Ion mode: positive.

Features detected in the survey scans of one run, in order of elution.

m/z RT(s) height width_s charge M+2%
646.625 1049 2.6e1 6 - -
604.585 1049 2.4e1 4 - -
141.966 1049 1.7e1 6 - -
639.669 1049 9.1e0 6 - -
554.565 1049 2.6e1 5 - -
562.535 1049 2.5e1 9 - -
621.610 1049 2.1e1 8 - -
511.515 1049 1.1e1 4 - -
112.021 1049 6.1e0 5 - -
663.671 1050 1.2e1 3 - -
234.968 1050 9.1e0 3 - -
469.917 1050 8.1e0 6 - -
362.933 1050 8.1e0 4 - -
572.531 1050 1.5e1 7 - -
551.542 1051 1.7e1 6 - -
111.019 1051 1.6e1 10 - -
339.354 1051 1.6e1 5 - -
700.693 1051 1.2e1 5 - -
637.661 1051 1.2e1 3 - -
553.540 1051 1.2e1 3 - -
468.461 1051 6.1e0 4 - -
622.638 1051 3.1e1 3 - -
540.560 1051 2.5e1 10 - -
658.628 1051 2.0e1 7 - -
574.535 1051 1.9e1 4 - -
619.611 1051 1.4e1 4 - -
102.085 1051 1.1e1 3 - -
706.728 1051 1.0e1 3 - -
621.425 1051 7.1e0 5 - -
147.934 1052 1.0e1 3 - -
406.333 1052 1.8e1 5 - -
689.668 1052 9.1e0 3 - -
514.534 1052 8.8e0 5 - -
568.584 1053 2.1e1 4 - -
141.960 1053 1.1e1 3 - -
140.998 1053 4.1e0 3 - -
590.572 1053 3.2e1 9 - -
582.596 1053 3.0e1 8 - -
610.635 1053 2.6e1 4 - -
649.652 1053 1.7e1 6 - -
526.542 1053 1.6e1 3 - -
704.717 1053 1.2e1 6 - -
464.440 1053 9.1e0 4 - -
273.175 1054 3.5e1 7 - -
580.583 1054 3.4e1 4 - -
632.616 1054 3.3e1 13 - -
483.477 1054 7.1e0 4 - -
355.281 1054 1.0e1 5 - -
616.588 1055 2.6e1 4 - -
644.619 1055 2.0e1 4 - -
546.512 1055 1.7e1 4 - -
663.680 1055 1.1e1 3 - -
413.278 1055 3.5e1 4 - -
129.989 1055 3.3e1 12 - -
622.631 1055 3.1e1 3 - -
593.574 1055 2.5e1 5 - -
647.643 1055 1.6e1 6 - -
186.150 1055 1.1e1 3 - -
676.685 1056 2.2e1 5 - -
618.592 1057 2.8e1 5 1 -
741.883 1057 2.4e1 5 - -
536.518 1057 2.4e1 5 - -
652.677 1057 1.6e1 4 - -
663.483 1057 1.4e1 6 - -
197.980 1057 1.1e1 5 - -
581.589 1057 2.2e1 5 - -
673.880 1057 1.6e1 4 - -
304.981 1057 1.5e1 5 - -
124.087 1057 1.2e1 5 - -
838.851 1058 2.4e1 4 - -
217.112 1058 2.2e1 3 - -
526.531 1058 1.9e1 3 - -
841.823 1058 1.3e1 4 - -
136.022 1058 9.1e0 5 - -
771.863 1058 8.1e0 3 - -
413.266 1058 2.8e1 4 - -
537.914 1058 2.5e1 9 - -
560.518 1058 1.9e1 7 - -
659.626 1058 1.0e1 4 - -
634.639 1059 3.0e1 5 - -
559.506 1059 1.3e1 5 - -
703.697 1059 9.7e0 5 - -
1094.230 1059 9.1e0 4 - -
610.625 1059 3.1e1 4 - -
582.590 1059 2.2e1 2 - -
522.501 1059 1.9e1 6 - -
540.551 1059 1.8e1 6 - -
232.022 1059 1.8e1 5 - -
553.554 1059 1.6e1 4 - -
538.532 1060 2.7e1 4 - -
902.721 1060 1.1e1 5 - -
597.609 1060 1.9e1 3 - -
512.520 1060 1.5e1 3 - -
663.458 1060 1.0e1 4 - -
766.744 1060 1.0e1 6 - -
609.461 1061 2.9e1 8 - -
568.580 1061 2.7e1 7 - -
802.796 1061 2.1e1 6 - -
591.556 1061 2.0e1 8 - -
605.903 1061 1.9e1 7 - -
652.702 1061 1.2e1 4 - -
675.670 1061 1.2e1 7 - -
977.833 1061 7.1e0 5 - -
590.576 1061 2.9e1 7 - -
604.580 1061 2.9e1 8 - -
614.546 1061 1.7e1 6 - -
552.558 1062 3.7e1 9 - -
574.534 1062 1.8e1 3 - -
509.476 1062 9.6e0 4 - -
564.553 1063 3.5e1 10 - -
618.604 1063 3.0e1 7 - -
538.546 1063 2.8e1 3 - -
566.903 1063 2.4e1 5 - -
674.672 1063 2.2e1 5 - -
326.879 1063 1.9e1 11 - -
601.557 1063 1.2e1 8 - -
480.468 1063 1.1e1 3 - -
511.509 1063 9.2e0 5 - -
576.560 1063 2.6e1 5 - -
652.681 1063 1.9e1 5 - -
610.480 1063 1.8e1 4 - -
741.875 1063 1.3e1 4 - -
615.573 1063 1.2e1 7 - -
273.169 1064 3.6e1 11 - -
622.615 1064 3.5e1 3 - -
692.723 1064 2.8e1 5 - -
526.533 1064 2.4e1 4 - -
236.969 1064 1.3e1 5 - -
331.208 1064 1.0e1 4 - -
550.545 1064 3.4e1 5 - -
215.120 1064 1.7e1 2 - -
557.470 1064 1.3e1 6 - -
190.987 1064 1.3e1 5 - -
624.647 1065 2.5e1 3 - -
636.653 1065 3.5e1 4 - -
596.628 1065 2.5e1 6 - -
773.827 1065 9.1e0 4 - -
478.438 1065 9.1e0 6 - -
520.494 1066 1.7e1 3 - -
642.582 1066 1.5e1 4 - -
656.612 1066 1.3e1 3 - -
519.480 1066 1.2e1 5 - -
129.992 1066 2.4e1 4 - -
616.573 1066 2.2e1 3 - -
141.968 1066 1.1e1 4 - -
562.530 1067 2.5e1 4 - -
147.983 1068 1.8e1 3 - -
637.661 1069 2.8e1 4 - -
656.637 1069 2.5e1 3 - -
109.522 1069 2.8e1 2 - -
658.650 1069 2.3e1 4 - -
654.648 1069 2.1e1 4 - -
520.730 1070 2.7e1 3 - -
518.731 1071 1.7e1 5 - -
138.974 1071 3.4e1 3 - -
163.991 1071 2.7e1 5 - -
109.024 1071 2.1e1 14 - -
127.457 1071 1.4e1 4 - -
137.989 1072 3.4e1 5 - -
167.983 1072 1.5e1 5 - -
516.741 1073 1.3e1 4 - -
341.812 1073 2.8e1 5 - -
491.710 1073 1.4e1 3 - -
346.801 1073 1.1e1 5 - -
117.944 1075 2.9e1 5 - -
176.971 1075 2.2e1 6 - -
158.007 1075 1.5e1 4 - -
418.793 1075 9.1e0 5 - -
163.991 1076 1.7e1 5 - -
260.874 1077 3.6e1 4 - -
263.871 1077 3.6e1 4 - -
140.964 1077 2.7e1 6 - -
130.008 1077 1.3e1 6 - -
112.526 1077 9.1e0 5 - -
125.472 1077 9.1e0 4 - -
538.703 1077 6.7e0 4 - -
305.895 1077 2.2e1 4 - -
151.955 1077 1.9e1 6 - -
264.881 1077 1.2e1 4 - -
103.958 1078 1.3e1 6 - -
262.862 1078 3.2e1 5 - -
131.976 1078 1.9e1 11 - -
277.869 1078 1.7e1 5 - -
129.961 1078 1.4e1 4 - -
170.979 1078 1.0e1 4 - -
134.478 1078 8.1e0 6 - -
406.801 1079 2.9e1 7 - -
597.659 1079 2.0e1 6 - -
185.917 1079 1.4e1 5 - -
449.824 1079 1.7e1 5 - -
136.463 1079 1.2e1 7 - -
510.835 1079 9.1e0 4 - -
146.979 1080 2.5e1 6 - -
525.711 1080 2.1e1 7 - -
127.457 1080 1.9e1 11 - -
410.810 1080 1.4e1 4 - -
167.998 1080 6.6e0 5 - -
260.882 1080 2.8e1 7 - -
141.000 1080 2.2e1 5 - -
223.988 1080 1.7e1 5 - -
